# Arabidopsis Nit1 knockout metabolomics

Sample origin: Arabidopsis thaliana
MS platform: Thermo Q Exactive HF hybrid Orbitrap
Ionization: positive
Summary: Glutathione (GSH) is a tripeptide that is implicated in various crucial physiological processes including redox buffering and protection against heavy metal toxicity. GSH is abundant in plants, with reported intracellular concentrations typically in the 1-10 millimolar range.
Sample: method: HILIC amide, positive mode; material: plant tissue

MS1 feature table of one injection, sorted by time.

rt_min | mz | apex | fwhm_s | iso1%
1.00 | 200.165 | 1.1e6 | 2 | 11
1.00 | 171.138 | 7.3e5 | 2 | -
1.00 | 153.055 | 6.0e5 | 2 | -
1.00 | 191.082 | 6.0e5 | 2 | -
1.00 | 225.978 | 1.5e6 | 2 | -
1.00 | 201.066 | 1.4e6 | 2 | -
1.00 | 197.118 | 8.1e5 | 5 | 11
1.00 | 225.196 | 6.2e5 | 3 | -
1.00 | 228.087 | 5.9e5 | 2 | -
1.01 | 73.065 | 4.3e6 | 2 | 3
1.01 | 258.134 | 3.4e6 | 2 | 12
1.01 | 256.227 | 2.2e6 | 2 | 14
1.01 | 116.053 | 1.7e6 | 2 | -
1.01 | 257.223 | 1.1e6 | 2 | -
1.01 | 289.253 | 1.0e6 | 2 | -
1.01 | 117.091 | 9.3e5 | 2 | -
1.01 | 189.149 | 8.1e5 | 2 | -
1.01 | 124.087 | 7.6e5 | 5 | -
1.01 | 279.063 | 7.4e5 | 2 | -
1.01 | 164.056 | 7.3e5 | 2 | -
1.01 | 227.977 | 6.4e5 | 2 | -
1.02 | 183.065 | 1.6e6 | 2 | -
1.02 | 109.101 | 1.1e6 | 3 | -
1.02 | 149.060 | 1.0e6 | 2 | -
1.02 | 211.097 | 8.1e5 | 2 | -
1.02 | 242.212 | 6.5e5 | 2 | -
1.03 | 180.160 | 4.7e6 | 2 | 7
1.03 | 107.070 | 2.4e6 | 2 | -
1.03 | 211.963 | 6.6e5 | 2 | -
1.04 | 334.105 | 5.4e6 | 2 | 16
1.04 | 102.128 | 3.9e6 | 2 | -
1.04 | 266.152 | 3.6e6 | 2 | -
1.04 | 250.178 | 3.1e6 | 2 | -
1.04 | 211.170 | 2.4e6 | 2 | 14
1.04 | 193.159 | 2.0e6 | 2 | 17
1.04 | 432.238 | 1.9e6 | 2 | 28
1.04 | 273.254 | 1.4e6 | 2 | 14
1.04 | 415.212 | 1.3e6 | 2 | 23
1.04 | 89.060 | 1.3e6 | 2 | -
1.04 | 95.086 | 1.1e6 | 3 | -
1.04 | 175.148 | 1.0e6 | 2 | -
1.04 | 318.124 | 7.1e5 | 2 | -
1.04 | 256.155 | 5.4e6 | 2 | 15
1.04 | 223.060 | 4.0e6 | 2 | 12
1.04 | 204.142 | 3.1e6 | 2 | -
1.04 | 187.115 | 1.8e6 | 2 | -
1.04 | 146.060 | 1.6e6 | 2 | 11
1.04 | 279.094 | 1.4e6 | 2 | 16
1.04 | 277.084 | 1.2e6 | 2 | -
1.04 | 115.076 | 5.9e5 | 4 | -
1.05 | 107.070 | 3.0e6 | 2 | 4
1.05 | 191.128 | 1.1e6 | 3 | -
1.05 | 221.075 | 1.0e6 | 2 | -
1.05 | 87.081 | 8.9e5 | 2 | -
1.05 | 203.082 | 8.0e5 | 2 | -
1.05 | 208.155 | 6.8e5 | 2 | -
1.06 | 200.165 | 4.3e6 | 2 | -
1.06 | 236.093 | 3.8e6 | 3 | 11
1.06 | 176.071 | 2.3e6 | 2 | -
1.06 | 183.102 | 1.5e6 | 2 | -
1.06 | 363.160 | 1.2e6 | 2 | -
1.06 | 364.165 | 6.3e5 | 2 | -
1.07 | 102.128 | 4.0e6 | 5 | -
1.07 | 235.137 | 2.3e6 | 2 | -
1.07 | 142.123 | 1.4e6 | 2 | -
1.07 | 173.165 | 1.3e6 | 1 | -
1.07 | 206.067 | 9.1e5 | 2 | -
1.07 | 193.144 | 7.7e5 | 2 | -
1.07 | 190.126 | 6.2e5 | 1 | -
1.07 | 128.107 | 5.6e5 | 2 | -
1.08 | 130.050 | 2.7e6 | 8 | -
1.08 | 425.227 | 2.5e6 | 2 | -
1.08 | 403.245 | 2.5e6 | 2 | -
1.08 | 118.065 | 2.2e6 | 21 | -
1.08 | 327.265 | 1.8e6 | 2 | -
1.08 | 187.102 | 1.4e6 | 2 | -
1.08 | 202.922 | 1.2e6 | 2 | -
1.08 | 201.335 | 1.2e6 | 2 | -
1.08 | 260.179 | 1.1e6 | 2 | -
1.08 | 204.551 | 9.7e5 | 2 | -
1.08 | 199.744 | 9.1e5 | 2 | -
1.08 | 96.081 | 8.3e5 | 2 | -
1.08 | 93.070 | 7.8e5 | 2 | -
1.08 | 121.101 | 6.8e5 | 2 | -
1.08 | 246.164 | 6.6e5 | 3 | -
1.08 | 200.584 | 5.8e5 | 2 | -
1.08 | 203.686 | 5.6e5 | 2 | -
1.09 | 251.186 | 4.5e6 | 3 | 13
1.09 | 198.677 | 1.5e6 | 2 | -
1.09 | 63.998 | 1.0e6 | 3 | -
1.09 | 289.195 | 5.8e5 | 2 | -
1.09 | 237.070 | 1.4e6 | 2 | -
1.10 | 135.102 | 3.1e6 | 3 | -
1.10 | 277.119 | 7.0e5 | 2 | -
1.11 | 355.064 | 1.6e6 | 2 | -
1.11 | 131.060 | 9.8e5 | 2 | -
1.11 | 169.134 | 9.5e5 | 2 | -
1.11 | 391.123 | 9.1e5 | 2 | -
1.12 | 179.035 | 3.1e6 | 2 | -
1.12 | 226.066 | 2.8e6 | 2 | -
1.12 | 233.168 | 2.0e6 | 2 | -
1.12 | 117.102 | 2.0e6 | 2 | -
1.12 | 71.990 | 1.9e6 | 2 | -
1.12 | 189.110 | 1.6e6 | 2 | -
1.12 | 210.093 | 1.6e6 | 2 | -
1.12 | 430.099 | 1.3e6 | 2 | 23
1.12 | 223.093 | 1.2e6 | 2 | -
1.12 | 98.060 | 8.8e5 | 3 | -
1.12 | 215.992 | 8.1e5 | 2 | -
1.12 | 361.112 | 8.1e5 | 2 | -
1.12 | 118.069 | 7.6e5 | 2 | -
1.12 | 145.068 | 7.2e5 | 1 | -
1.12 | 214.101 | 6.4e5 | 3 | -
1.12 | 115.037 | 6.1e5 | 2 | -
1.12 | 229.144 | 5.9e5 | 3 | -
1.12 | 109.101 | 2.0e6 | 3 | -
1.12 | 155.107 | 1.7e6 | 3 | -
1.12 | 105.037 | 1.1e6 | 2 | -
1.12 | 186.149 | 7.2e5 | 3 | -
1.13 | 80.050 | 3.5e6 | 1 | 10
1.13 | 117.091 | 2.3e6 | 2 | -
1.13 | 94.065 | 1.6e6 | 3 | -
1.13 | 269.175 | 8.8e5 | 2 | -
1.13 | 229.066 | 7.0e5 | 2 | -
1.13 | 145.097 | 6.3e5 | 2 | -
1.14 | 180.069 | 3.6e6 | 2 | 6
1.14 | 216.105 | 1.1e6 | 2 | -
1.14 | 111.117 | 7.3e5 | 2 | -
1.14 | 203.082 | 5.7e5 | 2 | -
1.14 | 88.076 | 4.0e6 | 7 | -
1.14 | 87.026 | 3.9e6 | 2 | -
1.14 | 170.118 | 2.6e6 | 7 | -
1.14 | 106.050 | 1.1e6 | 31 | -
1.14 | 83.049 | 1.1e6 | 2 | -
1.14 | 196.077 | 1.0e6 | 1 | -
1.14 | 212.051 | 1.0e6 | 2 | -
1.14 | 110.097 | 9.6e5 | 2 | -
1.14 | 230.212 | 8.7e5 | 2 | -
1.14 | 132.052 | 8.5e5 | 2 | -
1.14 | 124.076 | 6.6e5 | 2 | -
1.14 | 364.166 | 6.5e5 | 2 | -
1.14 | 175.094 | 6.0e5 | 2 | -
1.14 | 219.153 | 5.9e5 | 2 | -
1.14 | 141.091 | 5.7e5 | 3 | -
1.15 | 334.155 | 2.4e6 | 2 | 21
1.15 | 158.118 | 1.6e6 | 3 | -
1.15 | 188.128 | 1.2e6 | 7 | 7
1.15 | 304.145 | 9.2e5 | 3 | 32
1.15 | 89.060 | 8.2e5 | 2 | -
1.15 | 217.097 | 6.4e5 | 2 | -
1.15 | 237.170 | 6.0e5 | 2 | -
1.16 | 175.133 | 1.5e6 | 2 | -
1.17 | 117.091 | 4.8e6 | 2 | 6
1.17 | 307.097 | 3.4e6 | 2 | 12
1.17 | 231.100 | 2.7e6 | 3 | -
1.17 | 215.126 | 2.5e6 | 3 | 10
1.17 | 238.202 | 8.1e5 | 2 | -
1.17 | 350.100 | 6.1e5 | 2 | -
1.17 | 216.196 | 3.9e6 | 2 | -
1.17 | 117.037 | 3.9e6 | 1 | -
1.17 | 177.095 | 3.8e6 | 2 | 8
1.17 | 559.193 | 1.2e6 | 2 | -
1.17 | 542.166 | 9.2e5 | 2 | -
1.17 | 124.087 | 7.5e5 | 13 | -
1.18 | 102.128 | 4.1e6 | 8 | -
1.18 | 465.166 | 1.4e6 | 2 | -
1.18 | 165.112 | 1.2e6 | 2 | -
1.18 | 244.191 | 1.1e6 | 2 | -
1.18 | 122.097 | 1.1e6 | 23 | -
1.18 | 97.076 | 9.2e5 | 3 | -
1.18 | 387.144 | 8.0e5 | 2 | -
1.18 | 417.155 | 7.9e5 | 2 | -
1.18 | 186.113 | 6.9e5 | 3 | -
1.18 | 448.338 | 6.4e5 | 2 | -
1.19 | 205.137 | 4.9e6 | 2 | -
1.19 | 198.035 | 4.2e6 | 2 | 7
1.19 | 161.079 | 3.9e6 | 2 | 19
1.19 | 96.081 | 3.8e6 | 2 | 8
1.19 | 195.124 | 2.8e6 | 2 | -
1.19 | 182.061 | 2.2e6 | 2 | -
1.19 | 115.058 | 1.8e6 | 2 | -
1.19 | 177.106 | 1.6e6 | 2 | -
1.19 | 154.123 | 1.5e6 | 2 | -
1.19 | 143.053 | 1.4e6 | 2 | -
1.19 | 458.322 | 1.0e6 | 2 | -
1.19 | 112.076 | 8.3e5 | 2 | -
1.19 | 130.086 | 5.8e5 | 3 | -
1.19 | 144.982 | 2.9e6 | 7 | -
1.19 | 126.092 | 2.5e6 | 2 | -
1.19 | 430.098 | 1.9e6 | 2 | -
1.19 | 161.076 | 1.3e6 | 2 | -
1.19 | 146.980 | 1.3e6 | 7 | -
1.19 | 275.125 | 9.1e5 | 2 | -
1.19 | 413.071 | 7.9e5 | 2 | -
1.19 | 451.027 | 6.6e5 | 2 | -
1.19 | 549.416 | 6.4e5 | 2 | 94
1.19 | 293.081 | 6.3e5 | 2 | -
1.20 | 88.076 | 5.3e6 | 9 | 5
1.20 | 119.053 | 1.0e6 | 2 | -
1.20 | 115.076 | 6.7e5 | 2 | -
